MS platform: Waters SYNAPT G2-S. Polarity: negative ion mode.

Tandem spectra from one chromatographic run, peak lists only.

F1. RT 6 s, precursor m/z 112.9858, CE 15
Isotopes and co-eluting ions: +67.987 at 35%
        MZ     I(rel)
=====================
    99.926        100

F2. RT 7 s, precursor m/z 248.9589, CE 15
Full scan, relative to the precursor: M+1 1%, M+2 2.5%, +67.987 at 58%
        MZ     I(rel)
=====================
   201.876         47
   180.909         53
   165.172         84
   152.917         62
   139.003         50
   128.952         62
   109.892        100
    91.923         47

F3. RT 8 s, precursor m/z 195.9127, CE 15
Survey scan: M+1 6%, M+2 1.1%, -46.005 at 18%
        MZ     I(rel)
=====================
   152.896        100
   148.901         30

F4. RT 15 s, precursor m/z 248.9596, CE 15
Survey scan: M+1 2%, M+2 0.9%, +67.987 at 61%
        MZ     I(rel)
=====================
   240.206         62
   185.867         67
   161.945         83
   156.034        100
   136.931         95
   102.954         88
    83.922         92

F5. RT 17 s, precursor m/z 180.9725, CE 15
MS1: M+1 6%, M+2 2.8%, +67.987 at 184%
        MZ     I(rel)
=====================
   147.894        100
   138.928         88
   116.952         75

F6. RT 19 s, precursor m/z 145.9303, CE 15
        MZ     I(rel)
=====================
    54.268        100

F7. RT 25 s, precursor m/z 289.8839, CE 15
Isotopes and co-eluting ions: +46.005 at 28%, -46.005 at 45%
        MZ     I(rel)
=====================
   245.861        100
   227.885         72
   225.868         76
   212.260         76
   211.860         60
   209.865         76
   208.853         76

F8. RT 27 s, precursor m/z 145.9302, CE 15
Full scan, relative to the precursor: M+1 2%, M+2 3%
        MZ     I(rel)
=====================
   131.666         86
    60.310        100

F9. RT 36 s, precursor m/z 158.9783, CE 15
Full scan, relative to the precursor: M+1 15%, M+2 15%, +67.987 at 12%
        MZ     I(rel)
=====================
   116.992         59
   116.986         23
   114.992         55
   114.987         92
    86.992        100
    71.000         40

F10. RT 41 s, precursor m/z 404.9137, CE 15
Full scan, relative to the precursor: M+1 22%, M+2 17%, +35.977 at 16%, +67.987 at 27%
        MZ     I(rel)
=====================
   352.791         43
   332.789         15
   328.094         25
   316.823         16
   316.815         25
   298.810         16
   296.825         24
   294.825         22
   278.858         17
   278.850         14
   275.956         17
   274.835         14
   260.887         31
   260.878         16
   258.855         51
   252.742         16
   247.012         20
   242.884         16
   236.863         64
   234.866         51
   225.101         18
   215.873         37
   180.115         28
   179.896         20
    94.926         65
    92.988         16
    92.929        100
    78.959         81

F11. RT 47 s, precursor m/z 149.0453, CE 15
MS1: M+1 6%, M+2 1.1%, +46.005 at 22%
        MZ     I(rel)
=====================
   149.048         52
   146.957         69
   141.912         35
   138.158         39
   135.159         35
   134.154         72
   133.009        100
   132.101         35
   119.122         43
   117.995         31
   114.994         50
   111.960         50
   111.080         31
   110.997         43
   102.968         33
   101.951         94
    90.993         50
    90.064         39
    88.941         41
    87.921         33
    83.096         46
    78.069         42
    70.990         59
    60.007         67
    59.912         39
    56.928         42
    56.042         35
    50.049         67

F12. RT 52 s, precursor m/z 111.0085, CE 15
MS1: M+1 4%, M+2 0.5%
        MZ     I(rel)
=====================
    86.381         75
    81.499         70
    67.632         75
    66.329        100

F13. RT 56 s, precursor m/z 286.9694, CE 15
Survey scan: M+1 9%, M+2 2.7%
        MZ     I(rel)
=====================
   253.084          3
   214.986          3
   210.826          2
   192.061          6
   188.950          2
   184.061          4
   169.880          2
   168.884          3
   168.025          5
   167.021        100
   163.890          2
   155.951          9
   127.958          2
   127.921          4
   125.018          4
   124.015         33
   111.981          2
   109.044          3
   103.921          5
    99.962          2
    99.016          2
    96.961          6
    96.957          3
    96.134          2
    96.021         10
    85.030          4
    69.012          3

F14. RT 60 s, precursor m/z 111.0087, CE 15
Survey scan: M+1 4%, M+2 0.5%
        MZ     I(rel)
=====================
   111.009        100
    75.189         65

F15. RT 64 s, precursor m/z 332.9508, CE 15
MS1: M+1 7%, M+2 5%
        MZ     I(rel)
=====================
   317.073         23
   262.937         23
   248.818         17
   246.928         17
   236.866         21
   228.943         48
   228.937         54
   216.911         26
   216.904         21
   215.104         20
   214.006         19
   203.033         23
   198.966         43
   191.024         16
   191.018         23
   162.205         23
   159.031         18
   156.970         27
   156.963         17
   155.948         21
   155.084         33
   151.024         16
   151.000         23
   149.062         29
   120.007         40
    96.960        100
    87.009         53
    78.958         35

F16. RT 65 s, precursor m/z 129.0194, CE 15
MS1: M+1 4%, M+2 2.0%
        MZ     I(rel)
=====================
   124.700        100

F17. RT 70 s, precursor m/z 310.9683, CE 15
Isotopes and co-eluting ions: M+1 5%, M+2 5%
        MZ     I(rel)
=====================
   293.110         14
   274.916         15
   267.830         16
   256.102         39
   254.857         13
   247.273         21
   215.104         13
   202.875         15
   198.902         19
   193.021         39
   191.021        100
   178.074         20
   178.066         51
   176.981         13
   173.011         21
   167.019         14
   165.042         30
   150.998         15
   133.017         33
   132.988         15
   132.916         29
   125.036         17
   122.021         19
   116.040         16
   114.933         26
   113.024         21
   111.008         84
    78.959         14

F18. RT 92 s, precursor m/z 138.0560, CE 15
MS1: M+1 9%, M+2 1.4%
        MZ     I(rel)
=====================
   138.054         73
   136.017        100
   123.033         60

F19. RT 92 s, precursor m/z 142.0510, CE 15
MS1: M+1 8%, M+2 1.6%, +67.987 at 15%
        MZ     I(rel)
=====================
    84.879        100

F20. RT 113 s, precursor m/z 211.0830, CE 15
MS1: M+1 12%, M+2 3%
        MZ     I(rel)
=====================
   211.082         97
   183.086         48
   168.064         70
   168.058         12
   167.072         19
   165.037         21
   142.049         19
   139.040         21
   137.024         16
   127.041         40
   124.019         54
   123.048         41
   123.032         14
   111.044        100
   107.047         16
   107.036         29
   106.979         19
    99.056         19
    96.045         16
    93.991         14
    79.959         41
    66.006         17

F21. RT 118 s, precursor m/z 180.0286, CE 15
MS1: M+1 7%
        MZ     I(rel)
=====================
   180.029         20
   168.007          5
   166.024          4
   164.033          3
   149.020          2
   139.040          3
   139.029          4
   138.026          6
   137.125          3
   137.022        100
   124.968          3
   124.014         17
   123.002          5
   122.000         10
   121.029          2
   109.030          6
    94.004          5
    79.940          3

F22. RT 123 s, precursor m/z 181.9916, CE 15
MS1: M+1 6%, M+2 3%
        MZ     I(rel)
=====================
   181.992        100
   105.961          3

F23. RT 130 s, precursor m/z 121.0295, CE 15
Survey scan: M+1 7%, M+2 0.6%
        MZ     I(rel)
=====================
   121.033        100
   121.029         39
    95.047         37
    92.029         53

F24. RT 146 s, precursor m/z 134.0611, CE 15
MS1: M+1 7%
        MZ     I(rel)
=====================
   134.063        100
   134.058         63
    85.487         59

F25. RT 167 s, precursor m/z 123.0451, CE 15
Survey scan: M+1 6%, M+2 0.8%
        MZ     I(rel)
=====================
   105.035        100

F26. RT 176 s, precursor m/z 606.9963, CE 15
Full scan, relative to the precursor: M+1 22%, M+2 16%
        MZ     I(rel)
=====================
   398.005          4
   397.002         21
   189.003          3
   188.010          9
   187.007        100
   107.050         11
    79.958          2

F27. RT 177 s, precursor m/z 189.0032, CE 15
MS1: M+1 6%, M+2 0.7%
        MZ     I(rel)
=====================
   189.002         15
   174.031          2
   128.060          2
   122.037          3
   119.052          3
   109.056         12
   109.028          2
   108.054         96
   107.050        100
   106.038          4
    81.953          4

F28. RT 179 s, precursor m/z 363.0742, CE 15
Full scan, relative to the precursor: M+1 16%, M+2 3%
        MZ     I(rel)
=====================
   363.071         43
   321.205         25
   319.202         45
   319.191         43
   319.183         57
   316.061        100
   301.188         47
   297.068         30
   285.997         29
   275.204         36
   238.115         57
   222.091         25
   219.031         26
   209.084         31
   192.081         27
   190.069         36
   187.137         28
   181.087         25
   175.079         36
   170.080         36
   167.035         45
   165.090         31
   162.067         25
   161.071         36
   161.023         29
   142.964         32
   140.017         29
    85.024         32

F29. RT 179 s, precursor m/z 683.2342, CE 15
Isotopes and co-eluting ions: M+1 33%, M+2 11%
        MZ     I(rel)
=====================
   641.151         18
   638.104         22
   636.195         15
   590.172         13
   567.106         14
   482.450         18
   480.967         13
   479.232         24
   472.197         18
   466.145         14
   462.149         13
   425.091         13
   332.086         14
   332.064         17
   313.668         16
   273.010         15
   262.088         16
   257.110         14
   227.094         22
   203.111         12
   193.048         12
   192.195         12
   189.000         26
   188.009         12
   187.011         24
   187.007        100
   163.038         20
   107.050         22

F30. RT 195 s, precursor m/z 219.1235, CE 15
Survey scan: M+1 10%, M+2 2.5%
        MZ     I(rel)
=====================
   204.007         74
   202.059         71
   201.054         68
   190.048         42
   166.866         45
   163.078         42
   162.070         39
   147.040         68
   145.031         97
   136.056         39
   112.043         39
   104.026        100

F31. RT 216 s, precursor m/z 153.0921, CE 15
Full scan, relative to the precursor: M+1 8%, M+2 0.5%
        MZ     I(rel)
=====================
   153.092        100
    91.020         92

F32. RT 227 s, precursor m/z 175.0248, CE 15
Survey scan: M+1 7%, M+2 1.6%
        MZ     I(rel)
=====================
   164.034        100
   130.965        100
   122.064         55
   104.969         88

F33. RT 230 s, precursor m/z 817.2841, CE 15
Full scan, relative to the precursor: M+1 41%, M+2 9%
        MZ     I(rel)
=====================
   817.285        100
   641.257          1
   596.165          3
   595.159          7
   554.154          1
   553.150          5
   399.154          1
   398.152          9
   397.148         41
   391.135          1
   373.032          1
   221.118          2
   193.035          3
   178.131          1
   177.128          5
   175.024         18
   157.013          1
   154.995          1
   133.013          3
   115.003          1
   114.027          2
   113.024         34
   101.024          1
    95.014          4
    85.029         10
    73.030          1
    72.993          2
    71.013          2

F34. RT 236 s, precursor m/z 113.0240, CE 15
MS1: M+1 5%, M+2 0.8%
        MZ     I(rel)
=====================
    79.543        100

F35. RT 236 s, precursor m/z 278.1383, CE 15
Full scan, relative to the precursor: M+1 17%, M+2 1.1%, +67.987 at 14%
        MZ     I(rel)
=====================
   261.115         65
   252.104         77
   243.837        100
   237.049         84
   233.014         68
   232.922         48
   207.858         61
   204.039         55
   188.083         94
   178.049         52
   177.050         45
   166.088         90
   164.047         61
   140.044         73
   121.031         90
   119.048         81

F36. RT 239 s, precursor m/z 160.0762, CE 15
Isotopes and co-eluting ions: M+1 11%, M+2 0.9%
        MZ     I(rel)
=====================
   160.075        100
   142.890         28
   141.889         28
   133.028         49
   117.034         30
   116.928         26
   103.055         59

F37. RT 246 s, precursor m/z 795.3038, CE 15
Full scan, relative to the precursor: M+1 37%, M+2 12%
        MZ     I(rel)
=====================
   399.154          4
   398.152         18
   397.149        100
   221.118          9
   194.038          5
   193.035         77
   178.131          5
   177.128         33
   175.024         17
   157.014          2
   131.035          7
   113.024         35
   103.003          6
   101.025          3
    99.008          2
    95.014          3
    89.024          3
    85.029         11
    72.993          4
    71.013          2

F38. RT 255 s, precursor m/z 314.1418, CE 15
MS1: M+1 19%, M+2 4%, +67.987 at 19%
        MZ     I(rel)
=====================
   219.063          2
   214.096          3
   197.864          3
   192.081          2
   186.103         13
   185.100        100
   168.097          4
   168.093          4
   167.089         31

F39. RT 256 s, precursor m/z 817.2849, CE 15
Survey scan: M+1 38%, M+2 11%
        MZ     I(rel)
=====================
   817.292         33
   772.112         24
   759.712         32
   729.078         28
   643.259         17
   627.129         20
   610.573         15
   569.067         24
   505.125         19
   471.184         20
   433.114        100
   411.876         15
   407.125         26
   390.038         18
   385.149         16
   383.041         15
   345.099         15
   326.132         22
   317.094         21
   272.095         15
   271.098         18
   257.078         94
   213.089         40
   187.113         16
   185.100         21
   133.012         46
   113.024         15
    99.061         18

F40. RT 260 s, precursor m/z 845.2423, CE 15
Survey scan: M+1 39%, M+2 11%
        MZ     I(rel)
=====================
   435.115          3
   434.113         19
   433.109        100
   411.127          5
   271.094          9
   258.082          6
   257.079         45
   213.088         13
   189.092          2
   133.013          2

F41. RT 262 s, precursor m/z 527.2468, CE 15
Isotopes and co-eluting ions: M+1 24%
        MZ     I(rel)
=====================
   527.249          4
   321.212          2
   321.205          2
   320.193         19
   319.190        100

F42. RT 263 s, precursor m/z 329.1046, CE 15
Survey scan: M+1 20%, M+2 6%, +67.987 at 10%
        MZ     I(rel)
=====================
   329.106         12
   289.180          6
   286.838         13
   227.062          8
   221.116          6
   216.131          7
   215.089          7
   207.150          6
   192.980         14
   188.006          9
   182.032          8
   178.133         11
   177.162          8
   177.129        100
   169.028          7
   168.958          6
   165.970          9
   146.922          5
   146.052         11
   134.038          6
   130.118          6
   127.052          8
   126.996          5
   124.990         36
   118.028         11
   107.051         10
    94.980         11
    54.954          5

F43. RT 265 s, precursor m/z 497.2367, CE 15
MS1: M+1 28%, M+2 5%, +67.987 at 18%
        MZ     I(rel)
=====================
   497.234         14
   451.096          5
   433.107         17
   430.220          4
   416.044          3
   322.207         27
   322.171          3
   321.205        100
   317.053          4
   308.908          3
   284.075          3
   275.199          3
   271.093          6
   257.078          9
   255.172          5
   251.133          3
   239.017          9
   231.100          5
   229.089          5
   213.089          9
   211.073          9
   201.993          5
   193.083          6
   189.090          3
   175.024          4
   164.927          4
   154.997          3
   116.927          4

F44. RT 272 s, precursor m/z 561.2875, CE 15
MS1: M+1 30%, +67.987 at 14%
        MZ     I(rel)
=====================
   561.296          5
   495.278          3
   495.216          3
   465.112          3
   385.085          4
   345.154         16
   333.067          3
   325.897          5
   320.193          8
   319.191         13
   271.153          4
   270.153         23
   269.150        100
   255.053          3
   252.138          5
   251.147          4
   251.137          8
   225.159          6
   208.155          4
   207.150         10
   191.904          3
   185.962          4
   175.074          5
   165.057          6
   145.062         12
   127.052          8
   127.020          5
   111.007          3

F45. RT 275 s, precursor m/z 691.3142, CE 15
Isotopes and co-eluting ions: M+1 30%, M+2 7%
        MZ     I(rel)
=====================
   347.159          3
   346.158         17
   345.154        100

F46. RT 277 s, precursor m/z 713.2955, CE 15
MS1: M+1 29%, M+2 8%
        MZ     I(rel)
=====================
   608.745         40
   532.016         27
   453.016         75
   449.075         24
   444.182         33
   437.998         27
   433.097         31
   419.187        100
   347.171         28
   345.159         35
   345.153         38
   330.015         24
   320.066         43
   316.115         22
   315.182         30
   301.002         28
   292.122         24
   283.023         37
   257.082         43
   249.111         33
   249.032         45
   231.096         34
   213.090         57
   193.033         31
   184.961         31
   130.921         67
   129.053         43
   114.028         31

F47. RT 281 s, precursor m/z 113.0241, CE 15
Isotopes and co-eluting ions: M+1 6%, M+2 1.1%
        MZ     I(rel)
=====================
    74.052        100

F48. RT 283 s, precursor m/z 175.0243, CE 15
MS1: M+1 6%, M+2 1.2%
        MZ     I(rel)
=====================
   150.003         28
   148.026         28
   138.933        100
   133.064         28
   109.030         65
   102.970         42

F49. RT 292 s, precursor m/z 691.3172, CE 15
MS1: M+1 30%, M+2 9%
        MZ     I(rel)
=====================
   347.160          3
   346.159         20
   345.155        100
   113.024          4

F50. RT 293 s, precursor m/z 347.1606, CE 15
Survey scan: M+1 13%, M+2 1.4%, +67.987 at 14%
        MZ     I(rel)
=====================
   319.178         48
   312.138         52
   302.140         54
   287.137         83
   278.001         52
   243.101         46
   242.022         42
   227.078         79
   215.265         60
   215.002        100
   211.925         37
   203.106         75
   203.069         60
   198.088         42
   175.028         44
   161.098         42
   145.931         54
   145.064         98
   144.903         60
   117.019         37
   114.026         67
    99.011         58
    96.016         52
    79.958         60
    75.007         69
    72.993         73
    71.015         53
    69.033         56

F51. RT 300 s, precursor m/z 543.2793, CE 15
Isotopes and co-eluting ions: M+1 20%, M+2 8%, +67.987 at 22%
        MZ     I(rel)
=====================
   543.284         52
   543.274        100
   525.272          9
   500.250          4
   478.219          6
   478.142          9
   475.294          4
   411.170          4
   383.102          6
   369.127          4
   349.194          7
   340.079          5
   337.239          6
   325.148          6
   320.035          4
   299.183          6
   274.884          9
   273.042          6
   271.874          7
   265.147          5
   259.119          6
   225.912         10
   213.093          5
   165.027          4
   129.016          5
   119.128         10
    89.026          4
    85.030          6
